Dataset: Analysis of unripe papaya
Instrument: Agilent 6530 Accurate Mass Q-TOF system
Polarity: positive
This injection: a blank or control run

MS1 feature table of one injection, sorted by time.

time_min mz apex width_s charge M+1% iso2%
21.66 77.502 1.3e3 37 - - -
21.67 142.962 1.3e3 24 - - -
21.68 223.063 1.5e3 6 - - -
21.72 99.926 1.3e3 3 - - -
21.74 172.968 1.4e3 15 - - -
21.75 182.980 1.9e3 2 - - -
21.78 182.980 1.6e3 2 - - -
21.81 128.952 1.8e3 72 - - -
21.82 144.981 1.2e3 39 - - -
21.84 182.977 2.1e3 4 - - -
21.86 59.052 1.3e3 6 - - -
21.87 87.927 1.2e3 4 - - -
21.88 126.966 1.3e3 14 - - -
21.89 98.962 1.4e3 3 - - -
21.90 172.970 1.3e3 7 - - -
21.94 182.980 2.1e3 8 - - -
21.98 158.001 2.4e3 31 - - -
21.99 293.196 1.5e3 9 - - -
21.99 96.962 1.3e3 44 - - -
22.00 98.964 1.3e3 15 - - -
22.05 694.141 1.3e3 16 - - -
22.05 143.961 1.3e3 3 - - -
22.07 182.978 2.1e3 13 - - -
22.10 172.968 1.3e3 6 - - -
22.12 265.201 2.0e3 6 - - -
22.13 282.228 1.3e3 5 - - -
22.14 694.140 1.2e3 4 - - -
22.15 144.981 1.3e3 9 - - -
22.19 105.034 1.3e3 6 - - -
22.24 103.956 1.8e3 41 - - -
22.28 172.969 1.3e3 7 - - -
22.28 182.977 1.8e3 5 - - -
22.31 115.075 1.9e3 7 - - -
22.37 157.997 2.0e3 2 - - -
22.39 217.107 1.3e3 8 - - -
22.41 175.975 1.3e3 16 - - -
22.41 158.001 2.3e3 4 - - -
22.43 98.963 1.4e3 8 - - -
22.44 144.982 1.4e3 12 - - -
22.46 157.999 1.8e3 2 - - -
22.50 172.971 1.2e3 2 - - -
22.51 123.045 1.8e3 8 - - -
22.52 131.930 2.3e3 6 - - -
22.56 59.056 1.4e3 4 - - -
22.59 96.962 1.3e3 12 - - -
22.61 223.064 2.2e3 31 - - -
22.61 182.981 1.7e3 2 - - -
22.61 109.944 1.7e3 12 - - -
22.61 98.962 1.4e3 8 - - -
22.63 247.246 1.7e3 5 - - -
22.68 158.001 2.1e3 17 - - -
22.69 101.070 1.2e3 9 - - -
22.72 175.976 1.2e3 15 - - -
22.77 77.502 1.3e3 10 - - -
22.78 121.169 1.3e3 2 - - -
22.79 223.063 2.3e3 12 - - -
22.80 101.070 1.5e3 14 - - -
22.83 87.925 1.6e3 18 - - -
22.84 98.963 1.3e3 3 - - -
22.86 158.000 2.0e3 18 - - -
22.94 694.141 1.3e3 21 - - -
22.94 217.107 1.5e3 20 - - -
22.96 223.064 2.2e3 18 - - -
22.96 154.966 1.2e3 12 - - -
23.00 182.976 1.8e3 8 - - -
23.01 144.982 1.3e3 15 - - -
23.04 101.071 1.6e3 1 - - -
23.07 924.014 2.4e3 22 - - -
23.09 158.001 1.9e3 4 - - -
23.10 408.307 1.2e3 16 - - -
23.10 101.071 1.5e3 15 - - -
23.10 694.141 1.2e3 21 - - -
23.10 182.981 1.7e3 2 - - -
23.12 124.963 1.3e3 8 - - -
23.16 217.106 1.5e3 17 - - -
23.17 128.953 1.4e3 22 - - -
23.18 158.001 1.9e3 12 - - -
23.19 88.933 1.5e3 4 - - -
23.19 239.132 1.6e3 2 - - -
23.26 182.975 1.7e3 5 - - -
23.27 172.969 1.3e3 3 - - -
23.31 77.502 1.3e3 7 - - -
23.36 239.127 1.3e3 11 - - -
23.37 121.139 2.4e3 16 - - -
23.41 124.963 1.3e3 49 - - -
23.41 101.069 1.3e3 4 - - -
23.41 72.937 2.1e3 16 - - -
23.46 140.955 2.3e3 4 - - -
23.46 154.966 1.3e3 4 - - -
23.48 77.502 1.3e3 11 - - -
23.49 128.950 1.3e3 2 - - -
23.50 109.944 1.9e3 21 - - -
23.50 232.190 1.3e3 4 - - -
23.51 113.963 1.7e3 35 - - -
23.52 158.003 1.4e3 1 - - -
23.53 98.963 1.4e3 11 - - -
23.53 101.070 1.5e3 16 - - -
23.54 172.964 1.2e3 3 - - -
23.55 157.999 1.7e3 4 - - -
23.56 59.053 1.8e3 5 - - -
23.56 163.130 1.9e3 2 - - -
23.56 128.953 1.5e3 12 - - -
23.57 111.984 1.5e3 22 - - -
23.58 261.111 1.6e3 1 - - -
23.59 98.962 1.4e3 6 - - -
23.59 158.003 1.3e3 2 - - -
23.61 261.111 1.6e3 1 - - -
23.62 115.112 2.4e3 6 - - -
23.63 157.998 1.3e3 1 - - -
23.63 126.966 1.2e3 11 - - -
23.65 158.001 1.7e3 7 - - -
23.66 217.107 2.0e3 2 - - -
23.69 140.956 2.2e3 23 - - -
23.69 694.140 1.4e3 21 - - -
23.70 239.129 2.5e3 10 - - -
23.70 128.951 1.3e3 3 - - -
23.71 223.063 2.1e3 38 - - -
23.73 279.217 1.3e3 12 - - -
23.73 279.215 1.3e3 3 - - -
23.74 87.925 1.5e3 27 - - -
23.75 694.141 1.2e3 3 - - -
23.75 128.952 1.5e3 62 - - -
23.78 158.000 1.7e3 11 - - -
23.79 144.981 1.4e3 39 - - -
23.82 115.076 2.3e3 6 - - -
23.84 221.140 1.9e3 2 - - -
23.84 299.183 1.5e3 5 - - -
23.84 182.978 2.1e3 20 - - -
23.85 113.964 1.9e3 3 - - -
23.85 221.137 1.4e3 5 - - -
23.86 139.965 1.3e3 2 - - -
23.87 88.932 1.3e3 76 - - -
23.88 101.071 1.7e3 17 - - -
23.88 163.038 1.8e3 6 - - -
23.89 128.955 1.3e3 2 - - -
23.89 130.158 1.3e3 5 - - -
23.91 182.981 1.7e3 3 - - -
23.94 140.957 2.3e3 11 - - -
23.98 223.064 2.1e3 13 - - -
23.98 182.979 1.9e3 2 - - -
23.99 182.980 2.1e3 12 - - -
24.01 217.107 2.1e3 28 - - -
24.03 277.083 1.6e3 3 - - -
24.05 223.062 2.1e3 1 - - -
24.06 313.163 1.9e3 5 - - -
24.06 291.180 2.3e3 5 - - -
24.06 77.039 1.6e3 13 - - -
24.06 124.963 1.5e3 66 - - -
24.07 77.502 1.4e3 14 - - -
24.10 140.958 2.0e3 3 - - -
24.10 277.086 1.6e3 4 - - -
24.12 101.072 1.5e3 5 - - -
24.12 87.925 1.4e3 39 - - -
24.13 158.000 1.5e3 15 - - -
24.14 111.984 1.6e3 54 - - -
24.15 277.082 1.6e3 3 - - -
24.17 98.963 1.3e3 15 - - -
24.20 182.975 1.5e3 1 - - -
24.20 277.087 1.2e3 2 - - -
24.22 182.979 1.9e3 2 - - -
24.24 126.963 1.3e3 4 - - -
24.25 223.064 1.9e3 23 - - -
24.26 140.956 2.1e3 24 - - -
24.31 343.294 2.2e3 5 - - -
24.38 118.092 1.5e3 4 - - -
24.39 123.045 2.2e3 8 - - -
24.39 256.154 1.3e3 7 - - -
24.40 329.023 1.6e3 5 - - -
24.40 241.135 1.9e3 5 - - -
24.40 189.020 1.4e3 5 - - -
24.42 101.071 2.0e3 22 - - -
24.42 270.170 1.4e3 8 - - -
24.44 182.976 1.7e3 4 - - -
24.44 694.140 1.3e3 14 - - -
24.44 77.502 1.2e3 9 - - -
24.46 154.968 1.2e3 7 - - -
24.46 223.061 2.1e3 2 - - -
24.46 109.944 1.6e3 68 - - -
24.47 182.980 1.8e3 3 - - -
24.54 223.063 2.2e3 15 - - -
24.56 240.133 1.7e3 2 - - -
24.57 140.956 2.1e3 9 - - -
24.61 694.141 1.4e3 19 - - -
24.61 182.980 2.0e3 2 - - -
24.61 240.130 1.7e3 5 - - -
24.67 240.131 1.3e3 13 - - -
24.69 182.978 1.9e3 6 - - -
24.69 144.981 1.3e3 7 - - -
24.71 229.198 2.0e3 4 - - -
24.73 158.001 1.3e3 2 - - -
24.73 140.957 2.0e3 13 - - -
24.79 77.502 1.2e3 14 - - -
24.82 205.142 1.5e3 3 - - -
24.83 262.113 1.2e3 12 - - -
24.85 163.130 2.2e3 15 - - -
24.86 59.056 1.3e3 1 - - -
24.89 193.156 1.5e3 10 - - -
24.89 157.999 1.3e3 11 - - -
24.90 140.960 1.9e3 5 - - -
24.91 128.953 1.5e3 52 - - -
24.92 240.132 1.2e3 4 - - -
24.93 140.957 2.0e3 4 - - -
24.94 130.158 1.3e3 7 - - -
24.95 182.975 1.9e3 5 - - -
24.98 262.113 1.6e3 6 - - -
25.03 182.977 2.1e3 16 - - -
25.04 111.984 1.3e3 29 - - -
25.06 223.064 2.5e3 29 - - -
25.10 237.112 2.3e3 6 - - -
25.10 98.963 1.2e3 14 - - -
25.12 408.309 1.3e3 5 - - -
25.13 59.052 1.5e3 5 - - -
25.14 213.999 1.5e3 7 - - -
25.16 140.955 1.8e3 2 - - -
25.16 181.974 1.7e3 7 - - -
25.21 182.980 1.9e3 3 - - -
25.21 77.501 1.2e3 6 - - -
25.22 223.063 2.2e3 16 - - -
25.27 131.930 1.7e3 53 - - -
25.27 124.964 1.5e3 10 - - -
25.27 59.053 1.3e3 8 - - -
25.32 228.196 2.3e3 29 - - -
25.32 182.979 1.7e3 2 - - -
25.36 182.975 2.1e3 3 - - -
25.37 694.141 1.3e3 20 - - -
25.39 182.974 2.1e3 2 - - -
25.39 163.131 2.3e3 20 - - -
25.40 144.981 1.3e3 47 - - -
25.42 130.158 1.2e3 11 - - -
25.44 182.975 1.6e3 2 - - -
25.46 98.964 1.3e3 23 - - -
25.47 924.015 2.5e3 22 - - -
25.47 254.139 1.9e3 7 - - -
25.47 259.094 2.2e3 6 - - -
25.49 140.958 2.1e3 11 - - -
25.49 109.944 1.6e3 27 - - -
25.49 59.054 1.3e3 11 - - -
25.50 163.129 1.9e3 9 - - -
25.52 140.960 1.8e3 2 - - -
25.54 140.956 2.0e3 3 - - -
25.56 249.205 1.5e3 10 - - -
25.56 131.928 1.4e3 3 - - -
25.59 182.979 2.0e3 12 - - -
25.60 87.925 1.6e3 4 - - -
25.63 140.960 2.2e3 3 - - -
25.64 274.273 1.2e3 2 - - -
25.65 408.308 1.3e3 16 - - -
25.66 182.976 1.8e3 9 - - -
25.66 59.054 1.2e3 4 - - -
25.69 140.957 2.2e3 8 - - -
25.74 130.159 1.3e3 5 - - -
25.76 59.053 1.3e3 4 - - -
25.76 694.141 1.3e3 11 - - -
25.77 109.944 1.6e3 19 - - -
25.80 288.290 1.4e3 4 - - -
25.81 200.237 1.3e3 3 - - -
25.83 267.193 1.3e3 6 - - -
25.83 128.952 1.2e3 5 - - -
25.87 694.139 1.4e3 6 - - -
25.88 163.131 2.0e3 24 - - -
25.91 140.955 1.9e3 2 - - -
25.93 140.959 1.8e3 15 - - -
25.93 694.138 1.3e3 2 - - -
25.95 59.052 1.4e3 1 - - -
25.95 182.975 1.8e3 2 - - -
25.99 163.133 1.7e3 4 - - -
26.00 114.091 1.2e3 16 - - -
26.00 130.158 1.3e3 20 - - -
26.03 408.309 1.2e3 3 - - -
26.03 140.957 1.7e3 6 - - -
26.06 59.054 1.4e3 16 - - -
26.06 158.153 1.2e3 11 - - -
26.07 694.141 1.3e3 19 - - -
26.09 408.308 1.4e3 17 - - -
26.11 111.984 1.2e3 10 - - -
26.11 128.952 1.4e3 13 - - -
26.13 114.091 1.4e3 9 - - -
26.14 163.131 2.0e3 18 - - -
26.17 140.961 1.8e3 4 - - -
26.19 88.933 1.3e3 14 - - -
26.21 113.963 1.7e3 65 - - -
26.25 77.501 1.3e3 4 - - -
26.25 111.984 1.3e3 38 - - -
26.26 228.195 1.6e3 11 - - -
26.27 131.930 1.8e3 27 - - -
26.27 140.958 2.1e3 14 - - -
26.27 214.253 1.9e3 5 - - -
26.30 182.977 1.6e3 3 - - -
26.33 219.175 1.5e3 3 - - -
26.35 228.197 1.7e3 4 - - -
26.36 163.133 1.6e3 2 - - -
26.37 172.169 2.3e3 5 - - -
26.40 140.960 1.9e3 3 - - -
26.41 158.153 1.3e3 28 - - -
26.44 163.131 1.9e3 20 - - -
26.46 182.978 2.1e3 12 - - -
26.47 114.090 1.3e3 11 - - -
26.47 228.195 1.7e3 8 - - -
26.49 182.972 1.6e3 2 - - -
26.52 130.159 1.3e3 2 - - -
26.52 144.981 1.4e3 16 - - -
26.52 231.250 1.3e3 3 - - -
26.57 140.961 1.5e3 2 - - -
26.58 228.196 1.3e3 6 - - -
26.60 140.957 1.8e3 4 - - -
26.62 98.964 1.3e3 23 - - -
26.65 694.139 1.3e3 9 - - -
26.65 408.307 1.6e3 21 - - -
26.65 98.963 1.2e3 14 - - -
26.69 274.274 1.4e3 11 - - -
26.69 59.057 1.3e3 11 - - -
26.71 228.194 1.4e3 7 - - -
26.72 140.959 1.7e3 27 - - -
26.73 182.975 1.7e3 10 - - -
26.76 694.135 1.2e3 2 - - -
26.77 163.131 2.1e3 21 - - -
26.77 265.103 2.2e3 4 - - -
26.77 694.146 1.2e3 2 - - -
26.77 748.035 1.2e3 3 - - -
26.78 228.194 1.4e3 2 - - -
26.81 265.105 1.8e3 2 - - -
26.81 109.944 1.7e3 41 - - -
26.83 228.195 1.6e3 35 - - -
26.83 130.159 1.2e3 25 - - -
26.85 182.975 1.7e3 2 - - -
26.86 59.057 1.5e3 8 - - -
26.86 330.264 2.1e3 5 - - -
26.88 182.980 1.8e3 2 - - -
26.90 182.975 2.2e3 4 - - -
26.93 228.194 1.3e3 3 - - -
26.94 128.952 1.3e3 4 - - -
26.95 124.963 1.4e3 6 - - -
27.00 182.976 1.8e3 1 - - -
27.03 694.140 1.3e3 18 - - -
27.03 87.926 1.2e3 15 - - -
27.03 59.056 1.2e3 7 - - -
27.07 223.098 1.9e3 3 - - -
27.07 128.951 1.2e3 5 - - -
27.07 140.958 1.9e3 4 - - -
27.08 223.094 2.5e3 5 - - -
27.10 182.976 1.8e3 5 - - -
27.11 111.984 1.3e3 44 - - -
27.13 230.247 1.7e3 33 - - -
27.13 177.053 1.5e3 2 - - -
27.16 140.959 1.8e3 10 - - -
27.18 144.981 1.3e3 84 - - -
27.19 124.964 1.2e3 10 - - -
27.21 140.956 2.2e3 3 - - -
27.23 163.133 1.9e3 17 - - -
27.23 87.925 1.3e3 35 - - -
27.25 163.131 1.9e3 10 - - -
27.25 131.930 1.3e3 7 - - -
27.26 302.305 2.4e3 5 - - -
27.26 182.973 1.7e3 7 - - -
27.30 98.978 1.5e3 3 - - -
27.30 250.999 1.4e3 3 - - -
27.31 408.309 1.3e3 15 - - -
27.31 331.003 2.1e3 8 - - -
27.32 140.957 1.8e3 4 - - -
27.33 924.015 2.5e3 22 - - -
27.34 98.982 1.8e3 5 - - -
27.36 182.977 1.8e3 3 - - -
27.41 140.960 1.7e3 7 - - -
27.43 182.974 2.0e3 6 - - -
27.45 748.039 1.2e3 7 - - -
27.45 59.057 1.5e3 13 - - -
27.46 113.963 1.7e3 26 - - -
27.47 694.141 1.3e3 17 - - -
27.47 408.310 1.3e3 3 - - -
27.47 185.116 1.8e3 4 - - -
27.53 252.124 2.0e3 3 - - -
27.54 109.944 1.4e3 22 - - -
27.56 59.057 1.4e3 4 - - -
27.57 131.930 1.9e3 19 - - -
27.57 322.221 2.5e3 6 - - -
27.59 228.195 1.5e3 28 - - -
27.59 924.016 2.3e3 7 - - -
27.61 163.131 2.1e3 25 - - -
27.64 230.247 1.4e3 12 - - -
27.65 408.310 1.4e3 3 - - -
27.67 274.273 1.5e3 9 - - -
27.67 98.963 1.2e3 12 - - -
27.67 694.142 1.4e3 21 - - -
27.68 107.071 1.5e3 5 - - -
27.69 182.976 2.2e3 15 - - -
27.71 219.196 2.1e3 5 - - -
27.72 408.308 1.3e3 11 - - -
27.74 124.964 1.3e3 25 - - -
27.77 59.057 1.4e3 24 - - -
27.79 131.930 1.5e3 13 - - -
27.83 140.959 2.0e3 29 - - -
27.83 748.036 1.2e3 21 - - -
27.84 182.973 1.8e3 11 - - -
27.85 453.167 2.0e3 5 1 37 -
27.85 119.085 2.4e3 5 - - -
27.89 694.141 1.5e3 12 - - -
27.90 408.308 1.4e3 6 - - -
27.97 158.153 1.2e3 5 - - -
27.98 140.959 1.8e3 7 - - -
28.01 109.944 1.4e3 19 - - -
